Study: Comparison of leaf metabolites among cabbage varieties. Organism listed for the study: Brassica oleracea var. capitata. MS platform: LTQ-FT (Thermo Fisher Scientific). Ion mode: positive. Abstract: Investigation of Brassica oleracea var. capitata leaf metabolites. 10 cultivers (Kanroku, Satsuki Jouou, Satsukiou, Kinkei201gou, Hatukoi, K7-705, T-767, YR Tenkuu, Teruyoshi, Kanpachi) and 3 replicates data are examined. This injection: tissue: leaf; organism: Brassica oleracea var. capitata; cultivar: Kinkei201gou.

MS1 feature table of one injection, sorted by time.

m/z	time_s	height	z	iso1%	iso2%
223.511	2138	1.1e4	-	-	-
811.876	2138	8.9e3	-	-	-
540.604	2138	7.5e3	-	-	-
626.279	2138	6.6e3	-	-	-
641.270	2140	1.9e4	-	-	-
308.000	2140	1.8e4	-	-	-
198.185	2140	9.6e3	-	-	-
239.212	2140	9.0e3	-	-	-
223.502	2140	7.2e3	-	-	-
835.517	2142	1.4e4	-	-	-
712.489	2142	9.9e3	-	-	-
223.507	2142	9.7e3	-	-	-
267.236	2142	7.5e3	-	-	-
707.433	2144	1.0e4	-	-	-
573.487	2144	9.5e3	-	-	-
315.093	2146	1.6e4	-	-	-
380.039	2148	2.0e4	-	-	-
540.927	2148	1.2e4	-	-	-
540.938	2148	1.1e4	-	-	-
469.339	2148	1.0e4	-	-	-
609.233	2148	9.1e3	-	-	-
1118.794	2148	8.6e3	-	-	-
382.029	2150	2.6e4	-	-	-
1123.599	2150	1.9e4	-	-	-
580.369	2150	1.5e4	-	-	-
712.500	2150	1.3e4	-	-	-
1139.573	2150	9.0e3	-	-	-
379.044	2154	9.9e3	-	-	-
1124.723	2154	8.7e3	-	-	-
659.363	2156	5.2e4	-	-	-
694.369	2156	3.3e4	1	41	-
515.321	2156	2.7e4	-	-	-
497.311	2156	1.5e4	-	-	-
844.457	2156	9.7e3	-	-	-
223.506	2156	9.1e3	-	-	-
1134.748	2156	8.7e3	-	-	-
1147.758	2156	8.3e3	-	-	-
811.443	2156	6.4e3	-	-	-
1123.751	2158	9.9e3	-	-	-
1102.620	2158	9.7e3	-	-	-
376.288	2158	7.8e3	-	-	-
811.902	2161	1.5e4	-	-	-
703.509	2161	1.4e4	-	-	-
709.467	2161	1.1e4	-	-	-
378.018	2161	6.6e3	-	-	-
381.035	2163	3.5e4	-	-	-
308.000	2163	2.0e4	-	-	-
309.997	2163	1.8e4	-	-	-
1146.753	2165	1.5e4	-	-	-
610.296	2165	1.4e4	-	-	-
223.508	2165	1.0e4	-	-	-
1119.767	2165	9.8e3	-	-	-
646.408	2165	6.9e3	-	-	-
1101.766	2167	7.2e3	-	-	-
852.560	2169	2.3e4	-	-	-
315.093	2169	2.0e4	-	-	-
712.489	2169	9.5e3	-	-	-
1132.738	2171	2.6e4	-	-	-
693.448	2173	2.0e4	1	47	-
597.487	2173	1.3e4	-	-	-
611.287	2175	4.7e4	1	21	-
376.021	2175	1.0e4	-	-	-
710.471	2175	6.9e3	-	-	-
727.331	2175	6.9e3	-	-	-
579.270	2175	6.2e3	-	-	-
1118.763	2177	1.8e4	-	-	-
629.381	2177	1.6e4	-	-	-
811.875	2177	7.2e3	-	-	-
378.018	2177	6.9e3	-	-	-
1133.742	2179	1.8e4	-	-	-
596.392	2179	1.8e4	-	-	-
449.266	2179	1.6e4	-	-	-
1495.775	2181	1.2e4	-	-	-
726.470	2181	7.5e3	-	-	-
725.494	2183	2.6e4	-	-	-
1101.617	2185	1.5e4	-	-	-
420.318	2185	1.0e4	-	-	-
466.293	2185	6.7e3	-	-	-
621.353	2186	4.2e4	1	39	-
766.205	2186	3.6e4	-	-	-
418.222	2186	3.6e4	-	-	-
267.236	2186	2.7e4	-	-	-
266.228	2186	2.2e4	-	-	-
811.309	2186	1.3e4	-	-	-
762.195	2186	1.2e4	-	-	-
579.365	2188	4.2e4	-	-	-
387.170	2188	2.5e4	-	-	-
387.185	2188	1.7e4	-	-	-
280.248	2188	1.3e4	-	-	-
833.518	2188	1.3e4	-	-	-
762.174	2188	1.1e4	-	-	-
266.231	2192	3.4e4	-	-	-
1123.604	2193	2.4e4	-	-	-
309.997	2193	1.3e4	-	-	-
476.277	2195	5.1e4	-	-	-
487.290	2195	4.6e4	-	-	-
1126.687	2195	2.1e4	-	-	-
1125.604	2195	1.1e4	-	-	-
379.044	2195	1.0e4	-	-	-
469.347	2197	1.3e4	-	-	-
